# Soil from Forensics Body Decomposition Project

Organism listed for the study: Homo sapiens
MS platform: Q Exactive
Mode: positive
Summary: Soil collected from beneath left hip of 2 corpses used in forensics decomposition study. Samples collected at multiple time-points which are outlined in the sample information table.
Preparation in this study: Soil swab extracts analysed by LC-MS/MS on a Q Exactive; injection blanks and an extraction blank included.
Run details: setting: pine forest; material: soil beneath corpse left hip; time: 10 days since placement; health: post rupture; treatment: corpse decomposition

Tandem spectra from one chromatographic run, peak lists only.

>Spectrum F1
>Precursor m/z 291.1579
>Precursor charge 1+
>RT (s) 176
Ion m/z;int
81.0704;12
93.0703;12
95.0860;13
99.0445;11
105.0702;10
107.0859;11
119.0856;11
147.1166;12
149.0961;11
175.1118;17
227.1430;12
245.1534;10
275.1692;15
291.1621;100

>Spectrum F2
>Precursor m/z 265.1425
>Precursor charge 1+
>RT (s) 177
Ion m/z;int
81.0704;11
93.0703;11
107.0858;13
119.0857;15
135.0821;16
145.1011;13
163.0753;17
181.0858;11
209.0806;15
231.1413;11
247.1318;14
249.1518;14
261.0956;12
265.1414;100

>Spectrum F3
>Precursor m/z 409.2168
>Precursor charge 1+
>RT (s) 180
Ion m/z;int
131.0492;13
201.0657;71
245.0555;33
251.1249;24
260.0283;13
261.0865;32
286.0261;22
287.0294;41
288.0233;100
289.0266;14
305.0399;16
306.0338;52
309.1668;17
364.0387;13

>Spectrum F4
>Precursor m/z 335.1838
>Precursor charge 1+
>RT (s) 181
Ion m/z;int
81.0714;3
93.0715;3
94.0337;3
95.0871;4
105.0716;3
107.0873;3
119.0872;3
133.1032;3
148.1142;4
151.1140;3
177.1300;3
231.1418;4
317.1786;3
335.1823;100

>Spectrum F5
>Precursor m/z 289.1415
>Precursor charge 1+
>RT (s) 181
Ion m/z;int
81.0704;13
83.0868;6
86.0969;8
93.0704;6
95.0860;13
107.0860;10
109.1014;11
119.0872;7
133.1030;7
145.1012;6
227.0276;10
271.0211;6
272.1309;8
289.1406;100

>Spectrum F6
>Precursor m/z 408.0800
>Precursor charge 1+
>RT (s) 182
Ion m/z;int
201.0656;4
251.1251;4
258.0312;16
260.0281;3
286.0261;100
287.0293;19
288.0231;24
304.0366;53
305.0399;10
306.0337;14
332.0678;10
362.0417;12
364.0392;4
408.0840;25

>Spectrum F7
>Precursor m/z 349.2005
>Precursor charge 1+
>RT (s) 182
Ion m/z;int
81.0704;9
93.0703;7
95.0869;8
107.0860;8
119.0856;7
126.0220;11
207.1410;7
232.0276;11
235.0942;7
270.0914;7
331.1951;11
332.2230;12
333.2116;8
349.1982;100

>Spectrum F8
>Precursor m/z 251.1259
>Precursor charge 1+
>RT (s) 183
Ion m/z;int
81.0704;11
93.0703;9
95.0859;9
99.0444;10
105.0702;9
107.0858;11
119.0856;8
133.1012;10
174.0547;10
175.1115;9
217.1226;10
235.0870;10
235.1338;9
251.1286;100

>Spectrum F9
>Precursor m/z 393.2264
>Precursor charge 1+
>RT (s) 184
Ion m/z;int
112.0509;4
149.0233;8
150.0266;5
227.0813;15
245.0918;79
246.0951;10
258.0310;3
259.1444;7
286.0261;15
287.0289;3
375.2187;10
376.2164;3
377.2316;4
393.2260;100

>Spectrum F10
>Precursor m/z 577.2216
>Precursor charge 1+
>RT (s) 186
Ion m/z;int
137.0597;5
150.0371;5
178.0320;100
179.0352;11
180.0274;2
192.0654;3
193.0728;2
310.0887;5
312.1078;2
333.0622;6
370.1100;8
371.1135;2
415.1682;24
416.1710;8

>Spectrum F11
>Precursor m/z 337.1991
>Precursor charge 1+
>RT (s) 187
Ion m/z;int
81.0712;5
93.0704;8
95.0859;7
107.0859;8
109.1015;5
119.0871;4
121.1014;5
131.0491;5
133.1011;6
196.0204;7
293.1000;5
319.1885;9
320.2640;4
337.1978;100

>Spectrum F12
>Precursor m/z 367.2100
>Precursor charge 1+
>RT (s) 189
Ion m/z;int
81.0704;7
83.0497;8
93.0704;7
95.0860;7
99.0447;5
113.0714;6
119.0857;5
121.1013;6
123.0419;6
133.1013;5
145.1012;5
349.2015;10
349.2513;10
367.2121;100

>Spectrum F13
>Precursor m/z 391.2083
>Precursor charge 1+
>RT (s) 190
Ion m/z;int
81.0705;3
95.0860;3
107.0857;3
119.0854;3
131.0490;3
137.0597;14
149.0233;100
150.0267;10
167.0339;12
201.0657;9
245.0560;4
373.1989;9
375.2152;8
391.2078;82

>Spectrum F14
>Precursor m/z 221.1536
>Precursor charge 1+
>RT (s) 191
Ion m/z;int
81.0705;49
91.0556;38
93.0703;49
95.0859;42
105.0702;44
107.0858;53
119.0493;43
119.0857;65
121.1014;42
161.1324;85
178.1252;40
193.1587;61
203.1431;53
221.1569;100

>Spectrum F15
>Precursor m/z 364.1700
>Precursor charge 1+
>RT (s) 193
Ion m/z;int
81.0705;2
93.0704;1
95.0859;2
105.0701;2
109.1015;1
159.0913;1
169.0757;2
187.0867;3
197.0708;3
215.0814;100
216.0847;16
317.2145;1
335.2189;9
347.2260;3

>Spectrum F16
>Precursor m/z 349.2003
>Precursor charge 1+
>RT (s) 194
Ion m/z;int
81.0704;6
93.0704;7
95.0859;9
99.0444;7
107.0858;6
109.0664;6
133.1012;6
149.0961;5
153.0909;5
177.0887;10
331.1887;11
332.2250;5
333.2106;11
349.1984;100

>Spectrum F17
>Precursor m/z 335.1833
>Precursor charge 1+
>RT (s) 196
Ion m/z;int
81.0705;8
93.0713;7
95.0618;6
95.0859;7
99.0444;6
105.0701;6
107.0857;8
112.0872;6
119.0857;7
121.1028;6
133.1012;6
147.1168;6
317.1777;9
335.1880;100

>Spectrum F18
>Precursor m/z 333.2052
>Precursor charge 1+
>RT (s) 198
Ion m/z;int
81.0704;73
93.0703;77
95.0869;82
105.0713;59
107.0859;70
119.0858;60
121.1028;64
133.1012;60
145.1011;61
262.0970;100
269.1944;65
297.1853;58
315.2010;88
317.1778;92

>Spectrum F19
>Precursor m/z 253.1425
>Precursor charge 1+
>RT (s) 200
Ion m/z;int
81.0704;75
93.0713;62
95.0860;66
105.0702;74
107.0858;62
121.0649;59
135.0805;69
147.1167;71
157.1013;58
171.1166;100
189.1273;72
217.1223;100
235.1328;82
253.1411;99

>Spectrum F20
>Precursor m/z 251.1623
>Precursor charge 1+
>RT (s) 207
Ion m/z;int
81.0705;6
93.0703;4
95.0860;5
105.0702;6
107.0859;5
109.1014;5
119.0856;3
120.0811;4
121.1013;3
133.1011;5
147.1167;5
175.1119;3
233.1528;7
251.1615;100

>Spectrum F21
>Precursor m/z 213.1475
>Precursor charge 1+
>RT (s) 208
Ion m/z;int
81.0704;26
85.1017;65
93.0704;29
95.0859;36
99.0808;40
107.0870;21
113.0963;86
135.1168;26
149.1325;40
153.1273;70
154.1590;24
167.1430;23
195.1380;23
213.1508;100

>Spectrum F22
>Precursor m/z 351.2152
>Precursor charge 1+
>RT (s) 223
Ion m/z;int
81.0705;7
93.0703;10
95.0860;9
105.0702;6
107.0858;8
119.0858;6
121.1014;7
145.1013;6
147.1167;6
159.1167;6
287.2001;6
333.2110;10
333.2587;7
351.2140;100

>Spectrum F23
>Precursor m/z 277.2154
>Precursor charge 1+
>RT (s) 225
Ion m/z;int
81.0704;69
91.0546;63
93.0703;83
95.0859;62
105.0702;81
107.0858;76
109.1014;44
117.0700;42
119.0857;73
121.1013;54
133.1011;45
135.1168;100
149.1324;66
233.1323;63

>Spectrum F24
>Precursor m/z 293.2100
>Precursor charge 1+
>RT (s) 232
Ion m/z;int
81.0704;71
93.0703;58
95.0860;69
105.0702;36
107.0858;50
109.1015;56
119.0857;41
121.1013;51
133.1029;40
137.0961;38
147.1168;39
151.1116;36
163.1116;32
275.2001;100

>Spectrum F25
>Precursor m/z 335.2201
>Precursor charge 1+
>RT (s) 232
Ion m/z;int
81.0704;58
93.0703;61
95.0860;63
99.0445;79
105.0702;56
107.0858;67
119.0857;65
133.1011;64
145.1012;70
147.1168;100
189.1272;57
207.1410;59
299.2002;55
317.2097;80

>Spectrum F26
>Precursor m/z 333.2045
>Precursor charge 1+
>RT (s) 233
Ion m/z;int
81.0704;11
93.0704;11
95.0860;12
107.0858;14
119.0858;10
121.1013;10
133.1011;10
145.1011;10
147.1167;15
167.0701;16
269.1896;15
315.1942;22
317.2101;13
333.2032;100

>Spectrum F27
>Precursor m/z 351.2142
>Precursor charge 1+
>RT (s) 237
Ion m/z;int
81.0704;3
93.0703;3
95.0860;4
105.0702;2
107.0857;3
109.1015;3
119.0859;3
121.1028;3
133.1012;3
147.1167;2
230.1398;2
287.2000;2
333.2054;4
351.2139;100

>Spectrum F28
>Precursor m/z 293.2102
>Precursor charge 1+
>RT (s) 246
Ion m/z;int
81.0704;77
93.0703;61
95.0495;50
95.0859;75
107.0858;74
109.1014;47
119.0857;41
121.1013;52
133.1012;52
135.1167;43
151.1116;100
159.1167;41
275.2003;91
277.2159;65

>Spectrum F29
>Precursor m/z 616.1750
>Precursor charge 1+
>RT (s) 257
Ion m/z;int
95.0868;1
99.0457;1
107.0870;1
119.0869;1
162.1122;1
498.1478;5
499.1521;2
500.1401;1
556.1591;1
557.1620;19
558.1644;8
559.1421;8
598.1639;1
616.1750;100

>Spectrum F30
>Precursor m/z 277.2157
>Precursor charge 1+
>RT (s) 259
Ion m/z;int
79.0548;35
81.0704;90
93.0703;76
95.0859;100
107.0858;69
109.1014;57
119.0857;36
121.1013;77
133.1012;46
135.1168;69
147.1167;34
149.1324;58
233.0955;38
259.2096;33

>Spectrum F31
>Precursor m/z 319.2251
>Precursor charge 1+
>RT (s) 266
Ion m/z;int
81.0704;43
93.0704;43
95.0860;51
107.0859;46
109.1015;56
119.0858;44
121.1014;45
123.1170;38
133.1013;45
145.1012;38
147.1168;49
255.2106;58
273.2209;100
301.2155;76

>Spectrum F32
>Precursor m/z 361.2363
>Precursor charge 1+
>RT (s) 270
Ion m/z;int
81.0705;16
93.0704;12
95.0860;20
105.0702;9
107.0859;14
109.1015;15
119.0857;11
121.1014;13
133.1012;11
135.1168;12
147.1167;10
159.1167;10
343.2258;18
361.2351;100

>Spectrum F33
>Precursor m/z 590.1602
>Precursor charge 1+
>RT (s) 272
Ion m/z;int
81.0694;2
93.0693;1
95.0849;1
105.0689;1
107.0847;1
119.0848;1
140.0668;1
472.1333;11
473.1375;4
517.1312;1
531.1472;55
532.1505;25
533.1516;3
590.1606;100

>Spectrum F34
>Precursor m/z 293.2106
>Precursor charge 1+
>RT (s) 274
Ion m/z;int
81.0704;48
93.0703;40
95.0859;40
105.0702;30
107.0858;45
109.1015;43
119.0857;31
121.1013;38
133.1012;34
137.0960;28
149.0960;44
275.2004;100
277.0901;32
277.2163;43

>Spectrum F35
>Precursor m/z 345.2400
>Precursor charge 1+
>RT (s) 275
Ion m/z;int
81.0705;83
93.0703;67
95.0860;100
105.0702;43
107.0858;67
109.1015;72
119.0857;53
121.1013;60
133.1012;56
135.1169;51
145.1010;53
147.1168;42
159.1167;44
180.0807;68

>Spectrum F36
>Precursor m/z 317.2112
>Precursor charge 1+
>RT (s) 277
Ion m/z;int
81.0704;54
95.0860;66
105.0702;42
107.0858;41
109.1014;48
119.0857;48
121.1013;52
133.1012;42
149.0960;52
167.0701;53
271.2052;50
299.0751;43
299.2010;40
317.2148;100

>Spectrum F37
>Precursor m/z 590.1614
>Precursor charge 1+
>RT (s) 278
Ion m/z;int
81.0696;1
93.0695;1
95.0860;2
107.0849;1
109.0640;1
109.1006;1
133.1004;1
472.1337;10
473.1361;5
517.1318;1
531.1472;55
532.1503;22
533.1543;2
590.1606;100

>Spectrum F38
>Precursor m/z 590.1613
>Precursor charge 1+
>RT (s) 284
Ion m/z;int
81.0694;2
93.0702;2
95.0858;2
107.0857;2
109.1015;2
121.1014;2
133.1000;2
335.2189;4
472.1340;10
473.1387;3
531.1474;54
532.1506;23
533.1547;3
590.1607;100

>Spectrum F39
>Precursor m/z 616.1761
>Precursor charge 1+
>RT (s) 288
Ion m/z;int
498.1489;11
499.1524;4
543.1472;1
544.1533;1
556.1688;1
557.1627;48
558.1656;23
559.1685;4
616.1759;100

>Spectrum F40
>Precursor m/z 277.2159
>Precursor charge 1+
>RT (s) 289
Ion m/z;int
81.0704;100
93.0703;67
95.0859;100
107.0858;83
109.1014;65
119.0857;41
121.1013;68
133.1011;43
135.1168;51
147.1167;33
149.0959;39
149.1323;43
233.0997;35
261.1890;44

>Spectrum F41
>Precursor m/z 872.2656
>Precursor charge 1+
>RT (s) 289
Ion m/z;int
95.0869;1
107.0869;1
119.0860;2
437.1934;11
438.1966;3
498.1499;2
557.1628;24
558.1662;9
559.1790;1
614.1815;3
616.1761;100
617.0871;2
617.1791;43
618.1816;5

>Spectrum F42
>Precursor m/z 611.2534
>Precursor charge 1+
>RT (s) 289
Ion m/z;int
91.0580;10
285.0091;7
297.1228;10
299.0667;7
299.1070;8
325.1175;8
355.0692;10
356.0697;6
450.2018;16
476.1808;18
477.1836;6
494.1916;100
495.1948;33
611.2615;8

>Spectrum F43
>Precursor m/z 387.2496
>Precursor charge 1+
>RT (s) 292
Ion m/z;int
81.0705;6
93.0703;12
95.0859;7
107.0858;6
109.1015;5
119.0856;5
121.1013;6
135.1168;4
147.1167;4
159.1167;4
241.1584;8
369.2402;6
371.2572;5
387.2504;100

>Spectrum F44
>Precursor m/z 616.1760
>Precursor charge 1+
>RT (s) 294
Ion m/z;int
497.1457;1
498.1495;11
499.1525;5
543.1450;1
544.1500;1
556.1664;1
557.1628;52
558.1655;25
559.1693;3
616.1759;100

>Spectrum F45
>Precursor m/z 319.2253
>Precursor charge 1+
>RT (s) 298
Ion m/z;int
81.0704;18
93.0703;15
95.0859;19
105.0701;11
107.0858;18
109.1014;17
119.0856;12
121.1013;19
133.1012;14
135.1168;14
145.1011;10
147.1167;12
301.2154;27
319.2237;100

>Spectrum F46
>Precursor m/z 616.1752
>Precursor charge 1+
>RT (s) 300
Ion m/z;int
81.0705;1
93.0703;1
95.0858;1
107.0857;1
109.1014;1
119.0858;1
121.1015;1
498.1492;12
499.1531;5
543.1473;1
557.1628;52
558.1656;23
559.1683;3
616.1761;100

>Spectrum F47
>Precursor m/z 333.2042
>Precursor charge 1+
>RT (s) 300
Ion m/z;int
81.0704;7
93.0703;4
95.0860;8
107.0858;5
109.1014;6
119.0871;3
121.1013;6
123.1168;3
133.1029;3
135.1168;4
147.1167;4
149.1344;3
317.1219;3
333.2038;100

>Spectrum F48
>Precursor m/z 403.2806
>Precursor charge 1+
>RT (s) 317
Ion m/z;int
81.0704;8
93.0703;6
95.0859;10
105.0702;4
107.0858;7
109.1015;7
119.0857;5
121.1013;8
123.1170;4
133.1012;6
135.1167;5
147.1168;5
159.1167;4
403.2813;100

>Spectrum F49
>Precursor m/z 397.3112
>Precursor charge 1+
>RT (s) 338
Ion m/z;int
81.0704;84
93.0703;48
95.0859;100
107.0858;65
109.1014;83
119.0856;57
121.1013;59
123.1169;42
133.1029;47
135.1168;55
147.1167;47
149.1324;42
159.1167;48
379.3077;47

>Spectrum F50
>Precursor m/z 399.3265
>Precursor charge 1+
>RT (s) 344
Ion m/z;int
81.0704;82
93.0703;48
95.0859;100
107.0858;63
109.1014;77
119.0857;54
121.1013;62
123.1169;47
133.1028;46
135.1168;51
145.1012;42
147.1167;48
381.3186;49
399.3324;73

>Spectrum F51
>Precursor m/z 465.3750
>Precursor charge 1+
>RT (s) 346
Ion m/z;int
81.0715;97
93.0716;50
95.0873;100
107.0874;76
109.1031;82
119.0875;61
121.1032;68
133.1034;56
135.1191;59
147.1194;54
149.1351;69
159.1197;54
161.1354;48
465.3812;68

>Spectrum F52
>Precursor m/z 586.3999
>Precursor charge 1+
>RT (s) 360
Ion m/z;int
95.0859;3
105.0702;3
381.3257;8
391.3104;10
392.3136;3
393.3253;4
408.3366;4
419.3049;7
420.3080;3
437.3158;100
438.3189;39
439.3224;4
454.3422;3
586.3992;24

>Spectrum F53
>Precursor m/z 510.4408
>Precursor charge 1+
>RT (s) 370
Ion m/z;int
81.0714;16
83.0871;15
85.1027;20
89.0613;100
95.0872;18
97.1029;12
107.0873;10
109.1030;15
121.1032;10
133.0879;53
135.1187;10
177.1150;12
283.1806;12
493.4089;17

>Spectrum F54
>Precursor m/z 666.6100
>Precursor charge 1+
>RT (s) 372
Ion m/z;int
81.0704;4
95.0859;4
107.0859;4
109.1015;4
121.1013;4
153.0032;11
155.0189;21
171.0139;100
172.0163;11
391.3054;19
392.3078;6
407.3003;4
643.5872;12
644.5898;8

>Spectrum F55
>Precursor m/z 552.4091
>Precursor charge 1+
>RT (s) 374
Ion m/z;int
81.0704;3
83.0852;3
89.0602;10
95.0859;4
109.1015;4
133.0860;6
355.3098;7
367.3100;5
382.3213;3
393.2893;9
394.2915;3
411.3000;100
412.3034;34
552.4155;17

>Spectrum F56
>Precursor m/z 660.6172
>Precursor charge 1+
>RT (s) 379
Ion m/z;int
81.0705;4
95.0859;4
109.1016;4
153.0054;14
155.0190;20
171.0138;100
172.0164;11
173.0132;4
391.3053;20
392.3085;5
407.3007;4
643.5875;35
644.5897;21
645.5877;6

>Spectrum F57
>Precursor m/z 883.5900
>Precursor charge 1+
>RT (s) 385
Ion m/z;int
91.0588;10
147.1216;26
213.0060;13
214.9855;21
229.0014;53
247.0119;14
254.9623;22
267.0896;13
281.1054;14
325.0765;15
409.1699;12
433.2980;100
434.3002;36
579.3752;13

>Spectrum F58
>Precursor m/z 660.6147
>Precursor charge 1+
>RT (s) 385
Ion m/z;int
95.0870;3
137.0104;2
153.0054;14
155.0210;20
171.0138;100
172.0164;11
173.0134;4
391.3053;18
392.3153;5
407.2996;4
625.5905;2
643.5876;32
644.5893;20
645.5862;7

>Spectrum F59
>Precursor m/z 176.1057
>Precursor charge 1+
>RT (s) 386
Ion m/z;int
82.0530;20
88.0229;11
93.0460;7
94.0530;11
95.0608;21
110.0728;6
119.0510;6
134.0713;46
135.0792;100
136.0875;12
137.0838;6
153.0917;6
161.0841;7
176.1056;60

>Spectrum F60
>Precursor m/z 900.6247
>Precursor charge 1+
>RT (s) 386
Ion m/z;int
91.0580;10
147.1218;19
213.0065;15
214.9859;14
229.0012;48
247.0116;13
254.9669;13
267.0893;10
281.1048;11
325.0769;13
409.1713;11
433.2978;100
434.3001;31
579.3765;14
